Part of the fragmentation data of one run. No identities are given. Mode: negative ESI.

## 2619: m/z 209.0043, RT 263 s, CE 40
mz=203.0868 int=89
mz=202.9781 int=3
mz=202.0788 int=100
mz=201.0715 int=32
mz=181.0850 int=3
mz=141.0918 int=4
mz=127.0512 int=4
mz=127.0391 int=3
mz=127.0014 int=10
mz=107.0254 int=3
mz=59.0139 int=13

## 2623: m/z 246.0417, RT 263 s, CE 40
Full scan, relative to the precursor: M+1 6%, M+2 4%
mz=218.0154 int=3
mz=203.0868 int=86
mz=202.0788 int=100
mz=201.0714 int=34
mz=166.0336 int=25
mz=164.0379 int=3
mz=140.0113 int=2
mz=100.0407 int=8
mz=64.9867 int=12

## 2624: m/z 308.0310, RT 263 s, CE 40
mz=290.9646 int=2
mz=257.9101 int=3
mz=208.1133 int=3
mz=203.0870 int=91
mz=203.0612 int=3
mz=203.0518 int=4
mz=202.0788 int=100
mz=201.0714 int=36
mz=143.9918 int=10
mz=143.0217 int=3
mz=92.0254 int=3
mz=61.9884 int=53
mz=61.0183 int=6
mz=60.0174 int=4
mz=59.0139 int=12

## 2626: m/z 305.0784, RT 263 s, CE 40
mz=203.0875 int=11
mz=202.0788 int=13
mz=201.0715 int=5
mz=141.0170 int=57
mz=59.0139 int=100

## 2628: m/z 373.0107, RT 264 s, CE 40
mz=209.0802 int=3
mz=203.0871 int=92
mz=203.0313 int=3
mz=202.1029 int=5
mz=202.0788 int=100
mz=201.0715 int=34
mz=146.0914 int=3
mz=141.0170 int=21
mz=127.0015 int=27
mz=78.0651 int=3
mz=59.0139 int=35

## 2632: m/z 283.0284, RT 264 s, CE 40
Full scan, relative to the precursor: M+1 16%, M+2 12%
mz=232.7988 int=3
mz=212.9816 int=2
mz=203.0867 int=80
mz=202.0788 int=100
mz=201.0712 int=23
mz=201.0256 int=35
mz=200.9549 int=5
mz=131.0825 int=2
mz=118.9697 int=7
mz=118.0520 int=3
mz=78.9591 int=5
mz=59.0139 int=46

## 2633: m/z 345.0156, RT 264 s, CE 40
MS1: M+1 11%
mz=203.0868 int=71
mz=202.0788 int=93
mz=201.0721 int=25
mz=181.0103 int=4
mz=141.0170 int=89
mz=108.9981 int=2
mz=99.0065 int=8
mz=73.0592 int=2
mz=59.0139 int=100

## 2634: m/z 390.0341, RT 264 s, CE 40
mz=369.0408 int=3
mz=234.2684 int=3
mz=203.0871 int=83
mz=202.9771 int=3
mz=202.1030 int=3
mz=202.0788 int=100
mz=201.0719 int=33
mz=143.9914 int=24
mz=143.0217 int=4
mz=142.0203 int=5
mz=141.0174 int=7
mz=61.9884 int=50
mz=60.0175 int=4
mz=59.0139 int=15

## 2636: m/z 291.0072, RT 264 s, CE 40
mz=209.0801 int=7
mz=203.0871 int=90
mz=202.0788 int=100
mz=201.0718 int=29
mz=141.0170 int=10
mz=127.0013 int=20
mz=100.1392 int=3
mz=88.9546 int=3
mz=59.0139 int=31

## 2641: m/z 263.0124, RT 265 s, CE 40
mz=203.0875 int=72
mz=202.0788 int=100
mz=201.0713 int=27
mz=141.0171 int=21
mz=59.0139 int=46

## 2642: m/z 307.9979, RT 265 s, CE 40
mz=208.0318 int=4
mz=203.0869 int=86
mz=202.0788 int=100
mz=201.0712 int=35
mz=143.9918 int=15
mz=61.9884 int=64
mz=61.0181 int=4
mz=60.0173 int=5
mz=59.0140 int=12

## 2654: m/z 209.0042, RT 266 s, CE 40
mz=203.0870 int=78
mz=202.0788 int=100
mz=201.0714 int=30
mz=201.0513 int=4
mz=201.0284 int=5
mz=193.5306 int=3
mz=136.5990 int=4
mz=127.0015 int=19
mz=103.4828 int=4
mz=80.3156 int=4
mz=78.5151 int=3
mz=67.2830 int=4
mz=59.0139 int=17

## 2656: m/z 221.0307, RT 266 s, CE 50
mz=221.0311 int=23
mz=203.0867 int=77
mz=202.0788 int=100
mz=201.0717 int=32
mz=196.9937 int=6
mz=186.1328 int=3
mz=178.9839 int=64
mz=168.2140 int=3
mz=154.9462 int=4
mz=133.0960 int=4
mz=115.9394 int=4
mz=70.9855 int=3

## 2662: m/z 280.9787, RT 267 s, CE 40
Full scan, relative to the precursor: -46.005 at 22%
mz=203.0870 int=81
mz=202.0788 int=100
mz=201.0708 int=41
mz=201.0248 int=4
mz=116.9727 int=29
mz=93.9137 int=3
mz=59.0141 int=7

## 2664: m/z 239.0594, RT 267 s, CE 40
mz=223.0283 int=66
mz=203.0868 int=91
mz=202.0788 int=100
mz=201.0719 int=33
mz=173.8143 int=4
mz=141.0168 int=5
mz=91.0219 int=7
mz=82.9600 int=3
mz=74.9908 int=6
mz=59.0137 int=18

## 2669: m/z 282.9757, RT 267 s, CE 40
mz=203.0872 int=87
mz=202.0788 int=100
mz=201.0716 int=32
mz=201.0249 int=45
mz=200.9559 int=7
mz=151.1003 int=3
mz=136.1162 int=4
mz=118.9700 int=10
mz=78.9593 int=8
mz=59.0139 int=58

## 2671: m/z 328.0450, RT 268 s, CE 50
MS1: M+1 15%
mz=203.0871 int=82
mz=203.0276 int=2
mz=202.1030 int=4
mz=202.0788 int=100
mz=201.0721 int=33
mz=164.0392 int=23
mz=62.9910 int=5
mz=59.0141 int=5

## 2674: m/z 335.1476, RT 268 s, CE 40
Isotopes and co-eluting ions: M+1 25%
mz=335.1441 int=4
mz=253.1459 int=4
mz=209.1547 int=36
mz=203.0872 int=76
mz=202.1029 int=4
mz=202.0788 int=100
mz=201.0719 int=30
mz=174.0036 int=3
mz=108.9749 int=3
mz=89.0244 int=7

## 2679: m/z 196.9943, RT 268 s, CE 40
mz=196.9944 int=31
mz=178.9839 int=100
mz=154.9477 int=19
mz=81.0129 int=5
mz=76.9702 int=7

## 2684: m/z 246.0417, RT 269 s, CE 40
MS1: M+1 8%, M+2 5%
mz=203.0868 int=24
mz=202.0788 int=33
mz=201.0715 int=11
mz=164.0388 int=100
mz=100.0404 int=22
mz=79.9578 int=4
mz=76.9705 int=4
mz=63.9627 int=3
mz=62.9911 int=45

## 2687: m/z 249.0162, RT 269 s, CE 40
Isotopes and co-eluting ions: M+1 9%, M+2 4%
mz=203.0869 int=25
mz=202.0788 int=29
mz=201.0712 int=12
mz=164.0387 int=7
mz=62.9912 int=3
mz=61.9884 int=100

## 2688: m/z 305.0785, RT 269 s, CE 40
mz=203.0868 int=9
mz=202.0788 int=11
mz=201.0716 int=3
mz=141.0169 int=54
mz=59.0138 int=100

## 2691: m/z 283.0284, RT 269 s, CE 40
mz=267.0656 int=3
mz=212.8661 int=3
mz=203.0869 int=76
mz=203.0317 int=3
mz=202.0788 int=100
mz=201.0714 int=32
mz=201.0254 int=29
mz=200.9543 int=5
mz=78.9591 int=3
mz=59.0138 int=38

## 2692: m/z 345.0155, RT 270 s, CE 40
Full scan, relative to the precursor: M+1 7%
mz=299.0367 int=3
mz=270.9066 int=3
mz=203.0868 int=85
mz=202.0788 int=100
mz=202.0540 int=2
mz=202.0251 int=4
mz=201.0714 int=29
mz=141.0172 int=69
mz=99.0066 int=6
mz=59.0139 int=91

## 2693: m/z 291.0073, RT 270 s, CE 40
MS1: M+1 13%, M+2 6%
mz=209.0798 int=9
mz=203.0869 int=76
mz=203.0300 int=3
mz=202.0788 int=100
mz=201.0713 int=34
mz=141.0919 int=3
mz=141.0170 int=5
mz=127.0014 int=12
mz=59.0140 int=12

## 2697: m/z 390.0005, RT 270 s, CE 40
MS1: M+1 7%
mz=273.3207 int=4
mz=203.0870 int=85
mz=202.0788 int=100
mz=201.0716 int=27
mz=143.9915 int=26
mz=61.9884 int=43
mz=59.0138 int=6

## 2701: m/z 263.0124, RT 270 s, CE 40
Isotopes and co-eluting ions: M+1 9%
mz=203.0868 int=94
mz=202.0788 int=100
mz=201.0715 int=38
mz=141.0175 int=8
mz=67.9550 int=3
mz=59.0140 int=35

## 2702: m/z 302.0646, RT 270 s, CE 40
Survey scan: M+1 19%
mz=302.0654 int=29
mz=203.0866 int=80
mz=203.0311 int=6
mz=202.0788 int=100
mz=201.0719 int=32
mz=181.9952 int=21
mz=171.0065 int=40
mz=152.9958 int=4
mz=145.0467 int=4
mz=105.1173 int=4
mz=95.9354 int=4
mz=78.9592 int=57

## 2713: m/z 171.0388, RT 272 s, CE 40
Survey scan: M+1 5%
mz=74.0248 int=100

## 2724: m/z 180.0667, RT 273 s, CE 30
mz=180.0636 int=100
mz=162.0527 int=60
mz=78.9862 int=95

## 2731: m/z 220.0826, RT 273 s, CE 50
mz=203.0870 int=86
mz=203.0298 int=5
mz=202.0788 int=100
mz=201.0711 int=33
mz=178.9849 int=5
mz=135.0302 int=41
mz=75.0089 int=20
mz=61.9884 int=14
mz=59.0140 int=5

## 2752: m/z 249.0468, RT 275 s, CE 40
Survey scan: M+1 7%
mz=249.0485 int=5
mz=203.0870 int=78
mz=202.0788 int=100
mz=201.0716 int=26
mz=167.0439 int=95
mz=150.0172 int=8
mz=117.1531 int=3
mz=94.0080 int=4
mz=92.9466 int=4
mz=61.9884 int=71

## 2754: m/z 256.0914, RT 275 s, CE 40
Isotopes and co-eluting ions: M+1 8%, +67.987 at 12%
mz=203.0872 int=75
mz=202.0788 int=100
mz=201.0722 int=27
mz=182.0763 int=4
mz=145.0624 int=21
mz=127.0519 int=7

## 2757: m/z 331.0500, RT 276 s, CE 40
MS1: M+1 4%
mz=249.0471 int=23
mz=203.0868 int=72
mz=202.0788 int=100
mz=201.0707 int=26
mz=167.0438 int=63
mz=154.8638 int=4
mz=154.0622 int=23
mz=150.0178 int=6
mz=59.0143 int=4

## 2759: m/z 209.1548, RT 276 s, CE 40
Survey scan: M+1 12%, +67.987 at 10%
mz=209.1549 int=26
mz=203.0869 int=82
mz=202.9797 int=4
mz=202.1029 int=5
mz=202.0788 int=100
mz=201.0711 int=32
mz=134.1379 int=3
mz=124.0077 int=10
mz=121.0299 int=10
mz=120.0219 int=4
mz=68.9483 int=3
mz=61.9884 int=4

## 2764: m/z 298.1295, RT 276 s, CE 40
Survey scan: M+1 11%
mz=298.1306 int=16
mz=203.0870 int=77
mz=202.0788 int=100
mz=201.0709 int=27

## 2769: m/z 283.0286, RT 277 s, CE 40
mz=269.2224 int=4
mz=203.0866 int=86
mz=202.0788 int=100
mz=201.0714 int=31
mz=201.0255 int=27
mz=114.9224 int=4
mz=81.0832 int=3
mz=78.9592 int=7
mz=59.0138 int=30

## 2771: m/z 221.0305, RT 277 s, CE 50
mz=221.0316 int=15
mz=203.0871 int=86
mz=202.0788 int=100
mz=201.0714 int=39
mz=178.9842 int=34
mz=93.8690 int=4

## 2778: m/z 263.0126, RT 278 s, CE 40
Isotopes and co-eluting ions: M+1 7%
mz=260.8602 int=4
mz=257.2193 int=4
mz=203.0871 int=84
mz=202.0788 int=100
mz=201.0715 int=31
mz=165.9819 int=3
mz=141.0172 int=9
mz=59.0138 int=24

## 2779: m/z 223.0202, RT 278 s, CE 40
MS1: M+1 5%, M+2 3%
mz=203.0872 int=82
mz=202.0788 int=100
mz=201.0716 int=31
mz=142.0206 int=10
mz=141.0163 int=5
mz=60.0174 int=16
mz=59.0139 int=28

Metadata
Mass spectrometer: Thermo Orbitrap Exploris 120
Run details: run type: pooled QC; chromatography: HILIC; Atlantis Premier BEH Z-HILIC Column (2.1 × 100 mm, 1.7 μm); material: Tumor cells
Title: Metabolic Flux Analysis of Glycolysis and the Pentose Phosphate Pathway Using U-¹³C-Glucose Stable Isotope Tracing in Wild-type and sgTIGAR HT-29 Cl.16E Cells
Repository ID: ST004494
